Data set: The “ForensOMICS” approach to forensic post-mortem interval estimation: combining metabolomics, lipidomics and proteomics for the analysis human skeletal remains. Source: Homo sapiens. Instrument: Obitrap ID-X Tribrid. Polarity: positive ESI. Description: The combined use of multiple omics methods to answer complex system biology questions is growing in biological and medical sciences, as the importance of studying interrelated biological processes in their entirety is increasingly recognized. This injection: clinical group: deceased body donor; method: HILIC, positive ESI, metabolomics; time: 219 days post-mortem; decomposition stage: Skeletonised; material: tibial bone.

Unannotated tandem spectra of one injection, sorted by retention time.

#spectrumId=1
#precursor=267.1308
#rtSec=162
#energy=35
267.131:1000
176.861:120
101.905:128
98.984:488
93.054:186
80.068:130
73.923:128
67.891:137
64.935:120

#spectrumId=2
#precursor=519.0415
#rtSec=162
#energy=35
379.464:675
267.887:567
204.245:497
101.016:600
89.059:1000
88.912:478
87.043:630

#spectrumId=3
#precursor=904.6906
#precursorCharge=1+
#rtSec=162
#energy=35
888.666:1000
724.402:767
481.393:754
418.373:746
374.309:702
342.292:861
324.846:677
181.837:597
148.808:790
133.085:658
123.056:554

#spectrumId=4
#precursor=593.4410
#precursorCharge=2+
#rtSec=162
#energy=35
698.680:343
635.382:357
511.028:333
490.566:300
331.074:416
221.137:329
211.064:320
175.032:259
173.464:1000
173.455:429
161.193:299
157.440:231
146.797:243
143.339:235
142.852:229
141.711:256
138.885:237
136.224:247
133.085:648
123.530:245
122.865:246

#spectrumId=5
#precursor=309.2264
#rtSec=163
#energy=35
302.158:291
204.792:267
152.806:329
90.032:267
59.049:1000
58.065:286

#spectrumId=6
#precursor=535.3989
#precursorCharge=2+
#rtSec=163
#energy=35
502.687:393
476.902:403
471.795:667
367.567:351
299.734:372
251.929:356
220.825:427
177.111:804
174.689:357
173.458:717
147.373:285
147.364:648
147.354:574
147.345:658
147.336:404
133.085:1000
110.399:235
106.314:225
105.422:228
104.959:203

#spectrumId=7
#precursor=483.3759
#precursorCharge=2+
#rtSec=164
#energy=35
459.281:196
414.391:194
404.172:180
340.208:239
283.173:197
273.183:163
243.894:179
221.137:226
218.942:169
177.111:410
173.462:1000
133.085:538
129.328:125
127.888:125
120.775:113
117.556:114
105.084:107
104.697:99
101.836:102

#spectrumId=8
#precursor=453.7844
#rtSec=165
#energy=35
434.393:896
395.361:861
390.286:812
368.100:723
346.368:777
336.800:1000
320.116:841
279.338:855
257.741:792
239.148:858
228.911:821
89.059:992
87.102:848

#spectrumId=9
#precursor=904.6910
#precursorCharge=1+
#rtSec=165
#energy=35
573.095:1000
372.683:913
307.664:955
262.935:819
125.838:551
115.129:562

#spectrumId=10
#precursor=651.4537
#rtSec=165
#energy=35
623.129:326
324.327:352
281.772:360
237.099:287
235.081:282
177.111:425
175.972:302
158.846:303
133.085:988
89.059:1000

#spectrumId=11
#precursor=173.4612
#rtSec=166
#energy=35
169.183:1000
167.013:998
153.079:917
126.878:980
66.037:885

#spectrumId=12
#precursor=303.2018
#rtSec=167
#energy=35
238.636:118
237.811:134
173.466:356
173.457:1000
167.451:103
125.574:140
104.631:122
101.602:120
81.832:131
81.592:140
79.059:122
65.324:119
61.761:133
59.060:909

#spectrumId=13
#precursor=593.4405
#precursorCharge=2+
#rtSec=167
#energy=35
1155.487:429
974.105:368
580.712:342
276.296:407
240.813:336
177.112:313
173.464:1000
173.455:530
153.414:254
142.223:273
133.085:984
122.248:250

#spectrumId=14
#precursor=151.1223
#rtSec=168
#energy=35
151.122:1000
109.075:143
89.059:293

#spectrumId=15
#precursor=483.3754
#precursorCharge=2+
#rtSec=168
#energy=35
841.391:99
728.829:100
547.331:132
403.649:90
340.208:139
284.177:189
255.154:93
177.111:137
173.466:349
173.457:1000
171.315:87
140.616:86
140.335:72
133.085:314
119.829:59
110.206:71
98.094:49

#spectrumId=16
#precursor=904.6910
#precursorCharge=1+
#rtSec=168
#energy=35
274.189:706
184.169:713
177.111:694
136.873:721
133.085:1000
130.156:592
128.005:497
98.004:383

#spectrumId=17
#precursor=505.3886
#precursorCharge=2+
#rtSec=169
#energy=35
775.562:140
549.866:135
457.458:132
393.291:132
371.378:130
362.723:175
312.080:132
256.428:148
239.656:127
221.137:123
201.885:128
191.365:103
177.112:122
176.775:118
173.461:1000
162.006:99
153.708:95
137.283:91
133.426:102
133.085:275
128.494:105
121.230:91
120.484:75
118.552:88
116.253:81
106.367:65

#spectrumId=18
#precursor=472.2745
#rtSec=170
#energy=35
181.180:350
178.781:371
173.459:1000
167.483:333
122.802:391
95.095:310
92.356:363
78.135:375

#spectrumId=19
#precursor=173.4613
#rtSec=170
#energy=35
173.458:1000
159.285:321
138.727:337
131.952:374
126.167:322
106.385:325
86.204:330
83.472:368
82.474:380
79.701:325
70.647:354
68.538:314
62.873:306
52.815:343

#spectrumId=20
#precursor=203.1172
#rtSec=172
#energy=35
203.117:1000
187.052:40
142.122:84
134.018:42
132.044:52
129.036:43
125.095:43
95.854:39
92.973:42
89.034:76
85.039:49
83.048:43
77.925:39
59.060:62
55.054:52

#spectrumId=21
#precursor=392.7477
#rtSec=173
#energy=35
361.874:530
329.099:600
248.973:489
243.890:537
231.783:523
186.240:507
183.775:527
177.858:486
175.937:461
149.023:520
96.041:459
89.059:1000
75.061:518

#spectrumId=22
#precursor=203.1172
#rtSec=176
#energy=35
203.117:1000
194.243:39
165.089:34
161.070:56
150.960:35
142.122:53
132.044:63
115.959:34
115.954:36
100.111:52
89.034:39
61.039:63
58.053:31
55.054:43

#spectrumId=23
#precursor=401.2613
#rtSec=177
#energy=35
364.723:364
187.924:375
186.196:451
179.880:353
157.163:337
133.085:466
115.913:358
109.961:344
89.059:1000

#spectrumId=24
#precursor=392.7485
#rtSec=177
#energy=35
298.744:822
259.957:745
155.881:735
149.022:1000
120.096:838
89.060:988

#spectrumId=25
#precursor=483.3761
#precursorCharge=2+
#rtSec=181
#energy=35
635.035:423
612.088:402
364.078:431
321.799:359
283.174:546
268.694:341
231.965:397
218.158:321
192.254:334
177.110:384
173.465:604
173.457:623
172.924:316
148.946:271
142.699:262
140.701:271
133.085:1000
133.009:286
124.511:239
113.715:239
108.797:223
97.814:208
97.552:202
97.300:180

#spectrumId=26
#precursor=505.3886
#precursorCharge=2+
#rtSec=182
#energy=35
958.184:267
752.776:250
748.897:281
584.123:260
548.038:241
362.221:406
286.753:226
199.124:315
178.164:192
177.111:442
173.465:297
173.456:322
167.673:177
153.433:173
150.765:191
144.301:171
143.825:169
133.085:1000
122.882:178
121.920:173
113.783:184
110.253:162
107.963:148
102.604:144
102.368:121

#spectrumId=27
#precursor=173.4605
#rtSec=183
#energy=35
173.459:1000
156.948:141
118.306:127
113.037:131
73.174:128
62.806:143
59.104:134

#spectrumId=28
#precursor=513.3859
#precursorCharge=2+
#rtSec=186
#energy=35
376.255:535
265.379:515
261.278:555
208.702:468
173.458:911
147.385:452
147.375:687
147.365:792
147.356:1000
147.345:659
147.337:407
138.934:442
133.085:897
128.090:436
110.740:388
102.309:270

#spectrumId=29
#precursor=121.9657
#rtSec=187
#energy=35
119.946:315
107.072:367
95.075:273
95.060:422
94.065:446
93.057:491
92.096:322
82.052:1000
81.044:812
80.049:424

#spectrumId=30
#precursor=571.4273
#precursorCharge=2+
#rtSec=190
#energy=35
1023.270:218
852.368:184
769.757:191
697.441:188
473.273:184
471.064:192
428.760:263
374.413:181
242.761:167
242.747:185
230.863:180
227.214:154
221.137:224
191.198:172
185.921:161
182.285:149
177.111:382
173.460:392
170.620:151
147.387:156
147.378:209
147.369:232
147.358:400
147.349:232
147.330:134
134.089:156
133.085:1000
123.823:141

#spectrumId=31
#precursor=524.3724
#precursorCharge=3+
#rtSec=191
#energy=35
950.751:299
883.750:265
601.584:250
507.424:849
228.535:205
173.462:1000
171.642:219
146.316:182
133.085:491

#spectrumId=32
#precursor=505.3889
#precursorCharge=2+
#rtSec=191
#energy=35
591.357:278
586.272:131
547.331:220
542.168:140
421.331:162
418.168:168
362.220:170
255.330:149
239.148:160
221.137:163
219.916:115
213.008:125
208.491:152
190.061:103
182.414:127
177.111:324
173.483:137
173.460:1000
171.355:124
161.923:118
161.396:106
133.085:642
127.554:109
109.108:85
106.192:86

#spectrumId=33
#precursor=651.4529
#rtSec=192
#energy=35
638.195:299
478.026:327
311.943:305
286.273:299
232.752:303
224.017:278
133.085:770
99.870:296
89.059:1000
87.044:286

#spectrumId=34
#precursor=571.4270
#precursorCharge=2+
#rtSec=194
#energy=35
1023.428:200
758.488:190
689.318:242
430.606:197
429.093:175
388.450:167
356.293:182
341.338:193
286.881:184
270.520:179
265.164:196
247.313:153
221.639:202
221.137:217
210.944:172
177.111:319
173.465:810
173.456:1000
133.264:130
133.085:861
130.754:134
123.419:127

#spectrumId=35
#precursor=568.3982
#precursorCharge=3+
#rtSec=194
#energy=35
1247.598:81
737.176:75
587.095:74
551.451:162
493.415:77
413.856:67
361.211:67
328.788:67
238.003:64
206.612:55
177.111:93
173.462:1000
173.453:127
170.980:54
164.922:54
162.975:56
140.958:58

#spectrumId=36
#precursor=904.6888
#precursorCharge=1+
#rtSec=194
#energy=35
896.576:1000
638.292:824
210.260:672
148.138:550
133.085:889
114.979:422

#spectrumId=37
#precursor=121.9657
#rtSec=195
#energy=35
105.069:1000
100.080:388
96.059:346
94.065:575
91.072:430
82.052:489
81.044:417
72.928:304
57.062:386
52.914:401

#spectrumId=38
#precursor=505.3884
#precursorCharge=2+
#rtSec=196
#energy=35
647.115:175
593.044:173
551.679:184
503.308:194
452.486:202
383.912:160
362.220:226
334.484:161
311.496:149
290.775:164
265.742:163
257.247:151
220.907:147
218.037:163
204.689:153
199.125:165
193.103:161
189.196:156
177.111:332
173.465:750
173.454:473
138.322:126
133.085:1000
120.898:135
116.720:129
109.537:124
109.450:141
102.929:101

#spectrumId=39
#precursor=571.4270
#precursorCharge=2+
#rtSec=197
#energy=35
938.306:244
680.402:215
563.416:252
263.592:178
246.881:195
221.137:339
199.125:265
181.978:163
177.111:588
173.466:348
173.456:904
173.421:160
168.017:150
155.897:161
137.719:131
134.089:201
133.085:1000
131.070:145
121.250:145
117.090:230
111.550:131
109.050:106

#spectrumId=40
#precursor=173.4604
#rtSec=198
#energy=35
173.464:1000
114.461:246
69.118:249
65.635:222
65.313:208
63.159:223
53.444:225
51.591:234

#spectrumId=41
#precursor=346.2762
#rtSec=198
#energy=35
304.230:903
290.357:288
117.073:428
93.036:1000
75.026:867

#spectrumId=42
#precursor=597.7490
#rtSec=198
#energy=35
461.135:370
262.084:327
228.155:426
176.904:403
133.085:624
102.952:477
95.042:341
89.059:1000

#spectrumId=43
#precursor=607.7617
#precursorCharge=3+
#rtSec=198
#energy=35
1642.624:113
1370.551:161
792.042:133
719.727:109
591.355:171
566.995:127
487.005:109
369.610:100
283.463:113
226.336:86
221.137:118
201.174:86
184.553:100
177.112:121
173.462:1000
156.133:102

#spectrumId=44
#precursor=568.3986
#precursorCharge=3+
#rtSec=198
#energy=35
670.070:296
551.448:237
207.291:144
176.937:132
174.518:137
173.466:471
173.457:1000
146.084:148
142.731:119

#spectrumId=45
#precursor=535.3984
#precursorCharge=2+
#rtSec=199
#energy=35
475.995:336
403.715:339
254.380:324
246.813:299
227.035:304
221.138:326
206.698:287
187.532:275
173.460:720
147.384:284
147.376:334
147.366:354
147.356:560
147.347:325
147.320:257
143.634:264
142.256:252
140.876:255
133.085:1000
132.883:306
124.843:204
114.245:247
108.812:184
107.762:217
106.873:192
105.425:179

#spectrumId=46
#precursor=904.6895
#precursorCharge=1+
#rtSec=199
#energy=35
888.661:946
689.564:912
480.947:807
389.323:861
164.851:733
133.085:1000
125.112:558
117.090:583
99.005:469
94.066:474

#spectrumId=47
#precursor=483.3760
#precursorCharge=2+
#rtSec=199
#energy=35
963.695:144
787.164:115
499.034:117
340.712:148
248.829:135
239.750:104
213.622:111
189.773:98
177.112:161
173.459:1000
156.812:86
150.354:87
146.021:96
144.792:91
133.468:82
133.085:222
128.957:80
119.209:77
108.301:76

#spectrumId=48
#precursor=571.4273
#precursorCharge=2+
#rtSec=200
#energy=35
729.549:195
633.423:180
600.122:175
351.537:161
306.864:183
293.562:169
267.368:159
221.639:171
213.250:145
208.454:172
177.111:424
173.462:353
164.820:151
161.395:127
160.308:154
155.098:162
150.817:137
150.500:139
133.085:1000
133.081:131
125.254:120
124.782:117
115.917:120
115.491:100
113.872:134

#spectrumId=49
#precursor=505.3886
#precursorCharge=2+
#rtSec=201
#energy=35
986.364:517
477.081:523
264.950:462
242.003:523
230.257:575
193.209:441
180.462:437
178.838:474
177.111:598
173.971:449
173.458:882
167.064:394
153.342:415
148.073:361
147.369:375
147.359:914
147.349:983
147.340:702
147.322:511
133.085:1000
130.348:389
121.742:370
103.800:282
101.633:381
99.242:335
99.040:257

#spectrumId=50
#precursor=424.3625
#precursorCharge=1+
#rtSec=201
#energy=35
382.139:827
141.981:832
133.085:833
102.872:761
92.120:880
89.059:1000
65.895:813

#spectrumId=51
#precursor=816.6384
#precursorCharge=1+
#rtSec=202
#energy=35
800.612:1000
652.058:652
528.088:661
412.051:653
280.161:645
268.303:656
193.914:539
135.045:505
133.011:473
89.059:367
